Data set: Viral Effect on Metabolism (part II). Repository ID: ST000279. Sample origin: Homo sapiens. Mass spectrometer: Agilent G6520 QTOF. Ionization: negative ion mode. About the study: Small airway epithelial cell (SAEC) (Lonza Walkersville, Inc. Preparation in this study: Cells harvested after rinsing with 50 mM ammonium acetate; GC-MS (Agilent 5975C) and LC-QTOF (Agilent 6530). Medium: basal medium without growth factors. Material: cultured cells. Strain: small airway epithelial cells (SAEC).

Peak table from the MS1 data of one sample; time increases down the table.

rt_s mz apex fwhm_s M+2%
316 360.121 1.7e3 13 -
317 286.099 4.9e3 5 -
318 607.381 2.6e3 107 -
318 234.051 2.0e3 8 -
318 244.986 1.8e3 65 -
318 134.974 1.6e3 60 -
319 621.309 3.0e3 48 -
319 444.973 2.5e3 219 -
321 339.033 2.4e3 34 -
322 430.974 2.2e3 127 -
322 265.035 2.2e3 16 -
322 414.252 2.1e3 119 -
323 447.271 1.7e3 128 -
324 230.989 4.9e3 115 -
324 644.959 2.1e3 247 -
324 115.073 1.8e3 10 -
325 597.304 3.3e3 56 -
325 581.367 2.4e3 129 -
325 377.187 1.6e3 56 -
326 215.037 3.1e3 99 -
326 380.976 2.7e3 234 -
326 210.916 1.6e3 102 -
327 544.966 2.3e3 242 -
327 337.233 2.2e3 66 -
327 504.233 1.6e3 44 -
329 194.940 3.3e3 111 -
330 280.987 4.3e3 37 -
331 274.056 4.0e3 122 -
331 174.958 2.2e3 123 -
332 416.266 2.5e3 83 -
332 287.101 2.4e3 9 -
333 187.134 3.5e3 74 -
333 194.056 2.8e3 174 -
333 165.023 1.8e3 41 -
333 307.023 1.8e3 17 -
334 174.059 2.9e3 138 -
334 197.000 1.8e3 9 -
335 269.245 2.2e3 34 -
335 254.075 2.0e3 26 -
335 261.127 1.7e3 25 -
335 263.101 1.7e3 16 -
336 234.049 2.5e3 51 -
336 397.141 1.6e3 13 -
337 571.288 1.8e3 72 -
337 361.188 1.6e3 70 -
338 345.087 2.1e3 16 -
339 448.261 2.1e3 216 -
339 339.036 2.1e3 9 -
340 494.969 2.3e3 245 -
341 325.027 2.5e3 9 -
341 98.953 1.9e3 85 -
342 394.976 2.8e3 121 -
342 269.241 1.9e3 8 -
343 870.620 2.0e3 27 -
344 205.055 3.3e3 74 -
344 291.098 2.5e3 37 -
344 138.942 2.2e3 99 -
344 265.032 1.8e3 29 -
346 844.603 2.6e3 30 -
347 180.992 4.3e3 147 -
347 433.292 2.8e3 64 -
347 263.049 2.6e3 10 -
348 307.025 1.8e3 22 -
349 271.023 2.6e3 28 -
349 339.195 1.8e3 11 -
349 263.101 1.6e3 12 -
350 432.263 2.1e3 77 -
351 188.940 3.1e3 39 -
352 156.954 2.2e3 62 -
352 194.986 2.2e3 92 -
353 836.541 4.1e3 28 -
354 115.041 3.4e3 81 -
354 157.014 2.0e3 8 -
354 318.148 1.8e3 60 -
355 271.027 2.4e3 10 -
355 134.974 1.8e3 57 -
356 339.032 2.4e3 22 -
356 837.543 2.2e3 34 -
356 196.998 2.0e3 12 -
356 232.924 1.7e3 17 -
356 301.076 1.6e3 7 -
356 186.976 1.6e3 55 -
357 255.028 4.9e3 104 -
357 816.570 4.4e3 31 18
357 834.525 3.3e3 29 -
357 307.021 1.6e3 14 -
357 244.987 1.6e3 41 -
358 265.028 1.9e3 4 -
360 372.111 2.2e3 54 -
360 325.032 2.1e3 43 -
360 339.199 1.7e3 10 -
361 269.243 2.4e3 75 -
361 204.914 1.9e3 82 -
361 276.052 1.5e3 48 -
362 263.105 1.6e3 34 -
363 286.046 1.6e3 7 -
364 183.009 2.0e3 97 -
364 165.024 1.7e3 17 -
364 242.176 1.7e3 16 -
365 130.993 4.1e3 259 -
